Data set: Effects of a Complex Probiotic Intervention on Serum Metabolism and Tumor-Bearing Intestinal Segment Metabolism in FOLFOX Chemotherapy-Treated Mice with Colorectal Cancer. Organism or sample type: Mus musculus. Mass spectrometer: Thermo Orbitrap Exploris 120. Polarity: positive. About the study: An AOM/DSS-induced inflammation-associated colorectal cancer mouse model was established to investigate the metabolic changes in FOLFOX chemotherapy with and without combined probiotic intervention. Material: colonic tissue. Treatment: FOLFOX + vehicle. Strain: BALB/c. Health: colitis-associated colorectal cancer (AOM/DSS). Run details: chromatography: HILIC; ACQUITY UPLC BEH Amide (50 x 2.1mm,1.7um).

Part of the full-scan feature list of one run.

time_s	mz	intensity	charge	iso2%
37	87.401	5.3e6	-	-
37	792.551	4.2e6	1	-
37	790.536	3.9e6	1	-
37	754.536	3.5e6	-	-
38	84.510	1.0e7	-	-
38	766.535	5.4e6	1	-
38	772.584	4.7e6	1	-
39	760.582	2.6e8	1	12
39	756.553	2.0e7	1	-
39	368.352	3.8e6	1	-
39	758.568	3.1e8	1	-
39	84.286	1.4e7	-	-
39	768.552	1.2e7	1	24
39	747.609	1.1e7	1	-
39	764.522	8.2e6	1	-
39	84.397	6.7e6	-	-
39	718.574	6.6e6	1	-
39	746.567	6.3e6	1	21
39	342.336	5.2e6	1	-
39	84.621	4.9e6	-	-
40	732.553	7.4e7	1	-
40	740.522	6.9e6	1	-
40	318.279	4.3e6	1	-
41	734.568	8.4e7	1	11
41	730.537	9.3e6	1	-
41	744.552	7.5e6	1	-
41	111.055	6.2e6	-	-
41	720.553	5.9e6	1	11
41	742.536	4.8e6	1	-
41	81.619	3.7e6	-	-
42	706.538	1.7e7	1	10
42	716.522	4.3e6	1	-
42	718.536	3.3e6	1	-
45	228.268	4.9e6	1	-
46	173.071	7.8e6	1	-
46	177.087	3.2e6	-	-
47	74.096	1.3e7	-	-
47	111.055	9.7e6	1	-
47	703.575	7.1e6	1	12
47	108.055	3.6e6	-	-
47	320.294	7.9e6	1	3
49	200.237	9.6e6	1	-
50	74.096	1.4e7	-	-
53	74.096	1.3e7	-	-
53	230.248	2.3e7	1	1
54	318.300	7.3e7	1	2
54	353.232	3.9e7	1	3
54	154.097	4.2e6	1	-
55	218.113	8.4e6	1	-
55	200.103	5.0e6	1	-
55	201.087	3.4e6	1	-
55	407.240	3.4e6	1	-
59	151.061	3.4e6	1	-
59	244.129	3.2e6	1	-
63	74.096	1.3e7	-	-
63	331.205	4.5e6	1	4
67	713.066	2.3e7	1	78
67	711.069	2.0e7	1	-
67	717.061	1.0e7	1	42
67	709.073	9.8e6	1	-
67	338.050	4.3e6	-	-
67	340.047	3.3e6	-	-
69	137.045	1.8e8	-	-
69	114.066	1.1e7	-	-
71	115.069	3.7e6	-	-
72	175.002	1.4e7	1	8
73	137.045	7.7e8	1	-
73	114.066	1.0e8	1	-
73	273.084	5.9e7	1	1
73	250.104	3.1e7	1	1
73	159.028	1.4e7	1	-
73	295.066	5.9e6	1	-
73	138.043	1.1e7	1	-
74	404.142	3.2e6	1	-
74	268.104	6.4e7	1	1
74	137.040	6.2e6	-	-
76	137.040	3.9e6	-	-
80	137.045	4.1e8	-	-
80	114.066	2.7e7	-	-
80	239.106	2.2e7	1	4
80	331.205	4.7e6	1	-
81	182.103	1.5e7	1	-
82	175.001	1.4e7	1	7
82	159.028	1.1e7	1	-
82	456.405	3.6e6	1	6
83	476.373	5.7e6	1	-
83	533.325	3.7e6	1	-
83	74.096	1.5e7	-	-
84	454.389	1.6e7	1	-
84	291.049	4.6e6	1	8
87	448.342	5.0e7	1	-
87	452.373	1.0e7	1	-
87	198.062	7.3e6	1	-
87	450.358	4.4e6	1	-
88	428.373	7.6e7	1	4
89	245.186	6.0e6	-	-
89	166.072	1.1e7	1	-
90	426.357	6.3e7	1	-
91	414.358	5.0e6	1	4
92	424.342	2.2e7	1	-
92	102.128	8.1e6	1	-
94	400.341	1.8e8	1	4
94	336.101	3.2e6	1	-
95	813.683	1.7e7	1	13
95	74.096	1.6e7	-	-
95	398.326	1.1e7	1	-
95	225.090	3.4e6	1	6
96	811.668	2.4e7	1	-
96	809.652	5.1e6	1	-
96	785.652	4.7e6	1	26
96	386.326	3.2e6	1	-
97	112.050	4.0e6	1	-
98	783.637	4.7e6	1	-
98	88.112	4.0e6	-	-
99	372.310	2.8e7	1	3
99	78.175	1.2e7	-	-
99	757.621	8.4e6	1	-
99	298.114	4.8e6	1	-
99	759.635	4.0e6	1	-
99	370.295	3.6e6	1	-
101	731.605	4.7e7	1	11
101	729.590	3.9e7	1	-
102	717.590	5.6e6	1	11
103	703.573	6.2e8	1	11
103	701.559	7.3e7	1	-
103	78.175	2.8e7	-	-
103	725.556	2.0e7	1	-
103	741.530	1.6e7	1	16
103	78.287	1.3e7	-	-
103	165.051	4.3e6	-	-
103	572.370	4.2e6	1	8
103	77.951	3.4e6	-	-
103	184.073	3.4e6	-	-
103	181.028	3.4e6	-	-
104	689.559	1.6e7	1	10
104	568.339	1.3e7	1	-
104	508.376	3.9e6	1	-
104	146.117	4.0e7	1	-
104	155.174	1.4e7	1	-
105	279.079	7.1e7	1	4
105	544.339	5.0e7	1	-
105	506.360	1.1e7	1	-
105	675.543	5.7e6	1	12
105	344.279	4.5e6	1	-
105	148.075	4.0e6	1	-
106	231.170	5.3e6	1	-
106	88.112	4.7e6	1	-
107	480.344	8.2e7	1	5
107	466.329	2.8e7	1	4
107	526.292	7.7e6	1	-
107	486.295	3.5e6	1	-
107	902.572	3.2e6	1	-
108	464.313	7.4e7	1	-
108	455.188	6.1e7	1	3
108	112.050	5.0e7	1	-
108	228.098	1.5e7	1	-
108	502.292	8.7e6	1	9
108	904.590	8.1e6	1	16
108	580.433	3.7e6	1	-
108	520.339	6.6e7	1	-
108	533.325	1.8e7	1	5
108	578.418	4.6e6	1	-
108	249.126	4.3e6	1	-
109	452.313	3.7e6	1	-
110	438.297	1.1e8	1	4
110	462.298	1.6e7	1	-
110	552.402	7.3e6	1	8
110	362.113	6.2e6	1	-
110	460.280	6.0e6	1	-
110	572.370	5.8e6	1	-
110	751.461	5.2e6	1	-
110	592.469	4.4e6	1	-
110	550.386	2.9e7	1	-
110	812.543	1.3e7	1	20
110	538.386	1.1e7	1	5
110	836.543	1.0e7	1	-
110	961.661	3.9e6	1	15
110	476.254	3.8e6	1	-
110	566.454	3.2e6	1	-
111	548.371	2.1e7	1	-
111	631.122	1.9e7	1	6
111	719.569	8.1e6	1	-
111	492.368	6.4e6	1	-
111	721.584	4.9e6	1	11
111	536.371	3.9e6	1	-
111	153.041	3.3e6	-	-
112	524.369	1.2e9	1	5
112	546.353	3.6e7	1	-
112	562.327	2.4e7	1	9
112	1047.733	1.3e7	1	16
112	560.311	5.4e6	1	-
112	1045.718	5.4e6	1	-
112	522.355	2.5e8	1	-
112	470.384	1.5e7	1	-
112	464.337	9.0e6	1	-
112	353.232	4.5e6	1	-
113	1019.703	7.4e6	1	19
113	466.352	7.1e6	1	-
113	102.128	6.2e6	-	-
113	496.179	4.5e6	1	-
113	538.423	4.0e6	1	-
114	137.046	1.6e8	1	-
114	269.088	1.1e8	1	1
114	510.355	3.3e7	1	5
114	468.368	1.3e7	1	-
114	508.340	3.2e6	-	-
114	537.168	1.5e8	1	5
114	444.368	4.3e7	1	4
115	496.338	1.5e9	1	5
115	442.352	1.0e8	1	-
115	518.321	2.6e7	1	-
115	534.295	2.1e7	1	-
115	510.390	2.0e7	1	6
115	750.404	1.4e7	1	10
115	991.671	1.4e7	1	18
115	977.655	5.1e6	1	16
116	508.375	1.3e8	1	-
116	482.324	7.0e7	1	4
116	292.075	5.3e7	1	4
116	480.308	3.7e7	1	-
116	494.324	2.8e7	1	-
116	748.389	7.4e6	1	-
116	975.640	3.2e6	1	-
116	440.337	4.5e7	1	-
116	559.150	9.8e6	-	-
116	575.124	8.6e6	1	10
117	275.142	1.6e7	1	4
117	74.096	1.1e7	-	-
117	506.360	1.1e7	1	-
117	155.129	1.1e7	1	-
117	217.154	7.4e6	-	-
117	478.293	5.9e6	1	-
118	416.337	1.2e8	1	4
118	482.360	9.6e7	1	4
118	307.044	4.4e7	1	7
118	454.292	4.0e7	1	4
118	414.321	2.7e7	1	-
118	468.308	8.0e6	1	5
118	722.373	4.8e6	1	9
118	504.342	3.3e6	1	-
118	466.329	1.1e7	1	-
118	468.345	5.0e6	1	-
118	480.344	4.8e6	1	-
119	412.306	9.5e6	1	-
120	291.070	2.9e7	-	-
120	440.314	8.5e6	1	3
121	388.306	3.3e7	1	3
121	386.290	1.2e7	1	-
121	240.102	6.3e6	1	-
122	384.274	1.0e7	1	-
124	74.096	1.0e7	-	-
124	108.055	3.3e6	-	-
125	111.055	7.5e6	1	-
126	360.274	2.0e7	1	3
126	358.259	7.0e6	1	-
126	349.097	3.7e6	1	-
126	152.057	3.7e6	1	-
126	88.112	3.6e6	-	-
128	271.074	3.4e7	1	4
129	203.139	4.4e6	1	-
130	112.050	3.9e7	-	-
130	223.108	8.7e6	1	-
130	512.174	3.7e6	1	9
131	487.177	3.5e8	1	4
131	244.092	6.5e7	1	1
131	260.185	4.9e7	1	1
131	266.075	2.3e7	1	1
131	282.048	1.9e7	1	7
131	509.160	1.6e7	1	4
131	525.134	4.8e6	1	10
132	112.050	4.0e7	1	-
132	202.097	1.1e7	1	-
132	185.071	8.6e6	1	-
132	332.243	2.5e7	1	-
132	355.136	9.1e6	1	1
133	158.129	2.0e7	1	15
134	88.112	4.8e6	1	-
135	190.086	6.9e6	-	-
135	207.113	6.1e6	-	-
136	84.081	3.4e6	1	-
136	136.062	6.2e6	1	-
136	127.098	4.4e6	-	-
136	102.091	4.2e6	1	-
137	258.108	5.1e6	1	-
138	160.075	1.1e8	1	-
138	177.102	2.7e7	1	-
138	127.098	5.3e6	-	-
139	244.080	5.7e6	1	-
140	246.169	3.4e8	1	1
143	190.097	1.3e8	1	-
143	173.071	8.5e7	1	-
143	304.212	2.8e7	1	2
143	127.098	1.8e7	-	-
144	526.314	1.2e7	1	5
144	74.096	4.9e6	-	-
146	89.035	8.2e6	1	-
146	219.080	3.5e6	1	5
147	302.196	2.0e7	1	2
147	112.050	6.9e6	-	-
148	166.086	2.9e8	1	-
148	120.081	3.6e7	1	-
148	152.057	2.6e7	1	-
148	244.154	5.0e6	1	-
148	203.139	4.7e6	1	-
148	127.098	4.7e7	1	-
148	284.099	3.5e7	1	1
148	322.055	3.4e7	1	6
148	306.081	2.3e7	1	1
148	86.096	3.8e6	-	-
150	132.102	3.8e8	1	-
150	86.096	7.3e7	1	-
150	135.121	6.8e7	1	-
150	89.115	1.3e7	1	-
150	189.123	5.0e6	1	-
150	136.124	4.4e6	1	-
151	232.154	3.9e8	1	1
151	188.070	4.7e7	1	-
151	205.097	3.1e7	1	-
151	209.092	6.3e6	1	-
152	220.118	4.8e7	1	1
152	242.100	7.7e6	1	-
152	99.092	5.7e6	1	-
152	244.177	1.7e7	1	-
153	176.139	7.0e6	1	-
154	118.086	5.8e8	1	-
154	235.165	1.5e8	1	-
154	257.147	3.3e7	1	-
154	119.089	3.1e7	1	-
154	156.042	1.5e7	1	8
154	127.143	1.2e7	1	-
154	140.068	1.1e7	1	-
154	273.121	9.2e6	1	-
154	244.222	6.3e6	-	-
155	221.186	1.8e8	1	1
155	230.242	3.5e6	-	-
155	86.097	3.3e6	-	-
156	105.104	3.4e6	-	-
156	104.107	9.7e8	1	-
156	207.207	1.3e7	1	-
157	86.096	1.6e7	-	-
157	183.062	6.3e6	1	-
157	270.202	3.3e6	1	-
158	104.112	6.6e6	1	-
160	105.111	2.5e7	-	-
162	276.181	1.2e7	1	-
162	239.103	6.5e6	1	-
163	150.058	1.1e8	1	4
163	133.032	1.1e7	1	4
163	230.139	8.7e6	1	-
163	104.053	4.7e6	1	3
163	218.138	2.8e8	1	1
163	189.134	5.8e6	1	-
163	127.098	3.6e6	-	-
164	282.120	1.1e7	1	1
164	173.071	7.3e6	1	-
164	161.071	3.5e6	-	-
165	165.051	1.0e7	-	-
165	140.002	6.1e6	1	-
165	181.028	5.3e6	1	-
165	190.097	4.7e6	1	-
165	99.092	3.7e6	1	-
166	70.065	4.7e6	-	-
166	112.087	4.6e6	-	-
166	215.139	4.3e6	1	-
166	139.050	3.6e6	-	-
166	202.119	3.5e6	1	-
167	162.076	9.8e6	1	-
167	350.218	9.1e6	1	-
168	126.022	2.7e8	1	4
168	251.036	4.9e7	1	9
168	501.065	4.2e7	1	19
168	626.080	2.9e7	1	22
168	376.051	1.4e7	1	13
168	751.095	1.0e7	1	29
168	876.110	6.4e6	1	38
168	127.025	5.8e6	-	-
168	518.092	4.7e6	1	18
168	143.048	4.0e6	-	-
168	1018.151	3.3e6	1	47
170	138.055	7.7e6	1	-
170	294.091	6.1e6	1	-
170	274.165	3.9e6	1	-
170	127.123	3.3e6	1	-
171	130.097	3.9e7	1	-
171	104.071	1.2e7	1	-
172	118.086	1.6e8	1	-
172	72.081	3.9e7	1	-
172	119.090	8.9e6	1	-
172	493.130	4.2e6	1	14
172	243.101	3.4e6	1	5
173	70.065	6.4e6	-	-
173	140.002	4.3e6	-	-
173	269.161	3.5e6	1	-
174	137.071	3.5e7	1	-
174	112.087	5.9e6	1	-
175	120.102	1.0e8	1	-
175	229.154	4.3e7	1	-
175	182.081	3.9e7	1	-
175	102.091	1.3e7	1	-
175	121.105	5.6e6	1	-
